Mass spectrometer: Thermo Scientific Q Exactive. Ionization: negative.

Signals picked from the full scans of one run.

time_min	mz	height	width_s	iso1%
12.33	92.063	2.5e5	3	-
12.33	565.228	1.8e5	44	-
12.33	74.044	1.4e5	4	-
12.33	248.199	1.3e5	3	-
12.33	223.158	1.3e5	3	-
12.33	74.999	4.5e5	3	-
12.33	228.081	3.7e5	25	12
12.33	227.086	2.4e5	55	-
12.34	73.020	3.6e5	3	-
12.34	92.006	2.5e5	3	-
12.34	74.003	1.5e5	2	-
12.34	152.046	1.3e5	17	-
12.34	221.155	3.3e5	7	-
12.34	114.056	3.2e5	17	-
12.35	92.005	2.2e5	4	-
12.35	212.068	1.9e5	35	-
12.35	92.062	1.9e5	5	-
12.35	245.217	1.8e5	3	-
12.35	74.003	1.3e5	4	-
12.35	196.054	1.2e5	18	-
12.35	184.998	3.1e5	4	-
12.36	244.977	1.5e5	3	-
12.36	74.044	1.3e5	2	-
12.36	224.023	8.9e5	9	9
12.37	185.154	5.8e5	5	-
12.38	100.030	4.5e5	2	-
12.38	73.020	2.8e5	6	-
12.38	362.102	2.5e5	9	19
12.38	152.986	2.3e5	9	-
12.38	220.951	1.8e5	4	-
12.41	114.056	3.3e5	9	6
12.42	119.035	1.6e5	14	-
12.42	125.018	5.1e5	19	-
12.42	221.160	2.2e5	5	-
12.43	184.993	2.9e5	1	-
12.43	87.045	2.8e5	80	-
12.43	156.030	1.7e5	8	-
12.44	98.007	2.5e5	22	-
12.44	112.040	2.1e5	9	-
12.44	331.097	1.1e5	18	-
12.44	200.020	7.2e5	7	-
12.47	207.051	4.7e5	9	8
12.48	184.997	2.2e5	3	-
12.48	220.950	1.7e5	4	-
12.51	185.155	1.9e5	4	-
12.51	336.060	2.1e5	8	12
12.52	144.958	1.4e5	2	-
12.53	136.051	4.7e5	9	-
12.56	147.018	1.4e5	13	-
12.57	166.996	1.9e5	12	-
12.58	106.041	1.2e5	1	-
12.58	102.056	6.5e5	26	-
12.59	229.991	3.0e5	11	-
12.59	261.067	1.4e5	25	-
12.60	370.108	1.2e5	9	-
12.61	253.086	4.0e5	11	10
12.61	144.959	1.5e5	3	-
12.63	166.014	1.5e5	12	-
12.63	76.970	1.3e5	56	-
12.64	269.002	2.6e5	9	9
12.65	182.009	4.3e5	14	9
12.65	141.038	2.0e5	11	10
12.66	94.030	3.8e5	13	6
12.67	259.130	3.3e5	16	-
12.67	241.012	1.5e5	7	-
12.72	304.061	3.0e5	14	-
12.72	327.046	2.0e5	9	-
12.72	513.075	1.5e5	7	-
12.73	491.093	1.6e5	6	-
12.74	330.021	3.4e5	9	7
12.75	303.002	1.8e5	9	-
12.77	320.073	1.5e5	9	11
12.80	265.083	4.3e5	9	13
12.81	254.015	1.7e5	35	-
12.83	235.953	5.7e5	32	-
12.83	161.045	3.7e5	12	-
12.83	159.030	5.8e5	11	-
12.83	290.088	2.0e5	9	12
12.83	197.808	1.4e5	1	-
12.83	195.811	1.3e5	2	-
12.87	160.842	4.6e5	1	-
12.87	162.839	4.6e5	1	-
12.87	197.808	3.1e5	1	-
12.87	195.811	2.4e5	1	-
12.87	187.861	1.3e5	2	-
12.93	376.066	5.0e5	8	13
12.93	114.964	1.9e5	3	-
12.94	117.008	1.2e5	9	-
12.95	309.040	3.7e5	8	10
12.95	162.839	2.4e5	2	-
12.95	160.842	2.4e5	2	-
12.95	124.010	1.2e5	7	-
12.95	197.808	5.2e5	2	-
12.95	195.811	3.7e5	2	-
12.95	119.947	3.7e5	13	-
12.95	136.891	3.4e5	4	-
12.95	208.934	3.1e5	3	-
12.95	362.103	2.5e5	5	14
12.95	199.805	2.5e5	2	-
12.95	250.981	2.4e5	4	-
12.95	92.928	2.4e5	2	-
12.95	96.970	1.8e5	56	-
12.95	94.925	1.8e5	2	-
12.95	173.004	1.7e5	3	-
12.95	121.944	1.4e5	4	-
12.95	135.895	1.3e5	4	-
12.95	226.996	1.3e5	4	-
12.95	356.171	1.3e5	51	-
12.97	243.092	1.1e5	7	-
12.98	140.963	1.2e5	36	-
13.00	115.043	1.6e5	4	-
13.00	212.067	1.9e5	9	-
13.00	192.990	1.7e5	16	-
13.04	172.958	1.4e5	58	-
13.06	224.023	4.3e5	9	-
13.06	99.006	2.4e5	65	-
13.06	190.015	1.4e5	23	-
13.09	278.000	6.0e5	48	-
13.09	253.086	4.6e5	9	-
13.09	320.047	2.8e5	46	-
13.09	152.986	2.0e5	9	-
13.15	229.992	4.5e5	10	-
13.15	144.958	3.2e5	10	-
13.15	145.069	3.0e5	7	-
13.15	273.052	3.0e5	9	-
13.15	166.996	1.4e5	10	-
13.15	227.937	1.3e5	9	-
13.15	207.081	1.2e5	7	-
13.18	202.072	3.8e5	10	-
13.18	269.003	2.6e5	8	-
13.21	277.050	2.4e5	9	-
13.21	140.964	1.3e5	15	-
13.21	159.066	1.3e5	15	-
13.23	83.025	7.7e5	77	6
13.23	122.976	1.5e5	33	-
13.23	306.048	1.3e5	26	-
13.25	170.046	3.6e5	8	-
13.25	249.052	2.4e5	9	-
13.25	153.981	1.8e5	14	-
13.25	165.040	1.7e5	38	-
13.25	273.034	1.5e5	6	-
13.25	99.045	1.2e5	13	-
13.25	425.123	1.2e5	26	-
13.25	151.018	1.1e5	22	-
13.27	118.092	5.1e5	4	5
13.27	280.028	1.7e5	23	-
13.27	245.114	1.6e5	15	-
13.27	234.062	1.2e5	7	-
13.27	301.129	1.2e5	19	-
13.29	203.028	7.7e5	12	5
13.29	118.009	4.2e5	21	-
13.29	304.134	2.1e5	12	-
13.29	398.123	1.9e5	15	17
13.29	176.009	1.7e5	14	-
13.29	374.094	1.6e5	12	-
13.29	334.063	1.2e5	13	-
13.29	141.070	1.2e5	40	-
13.31	200.054	7.3e5	16	-
13.31	259.091	6.9e5	11	9
13.31	119.976	5.1e5	28	-
13.31	116.928	2.2e5	28	-
13.31	86.025	2.1e5	31	-
13.31	116.934	1.2e5	34	-
13.33	123.902	5.5e5	31	-
13.33	196.054	4.0e5	34	21
13.33	292.016	2.2e5	12	-
13.33	125.900	2.0e5	22	-
13.33	119.048	1.4e5	20	-
13.33	231.087	1.3e5	13	-
13.33	316.140	1.2e5	9	-
13.35	302.045	3.7e5	15	-
13.35	273.052	3.3e5	8	-
13.35	203.023	2.9e5	57	10
13.35	224.803	2.9e5	11	-
13.39	115.040	6.7e5	116	-
13.39	134.865	6.6e5	11	-
13.39	118.010	5.3e5	10	-
13.39	145.050	4.1e5	11	-
13.39	122.024	4.0e5	11	-
13.39	231.098	3.6e5	9	-
13.39	136.863	2.8e5	11	-
13.39	226.801	1.9e5	12	-
13.39	308.098	1.8e5	14	31
13.39	148.991	1.7e5	8	-
13.39	135.030	1.7e5	36	-
13.39	207.081	1.3e5	8	-
13.42	202.072	3.7e5	9	-
13.42	225.017	2.5e5	8	-
13.42	202.026	2.1e5	62	-
13.42	195.077	1.4e5	14	-
13.42	207.073	1.4e5	14	-
13.42	331.072	1.3e5	10	-
13.42	285.038	1.1e5	9	-
13.43	286.102	1.5e5	7	-
13.43	171.066	1.4e5	16	-
13.45	170.046	5.4e5	7	-
13.45	230.039	1.9e5	6	-
13.45	100.077	1.2e5	7	-
13.47	313.113	2.3e5	6	-
13.47	208.057	1.6e5	7	-
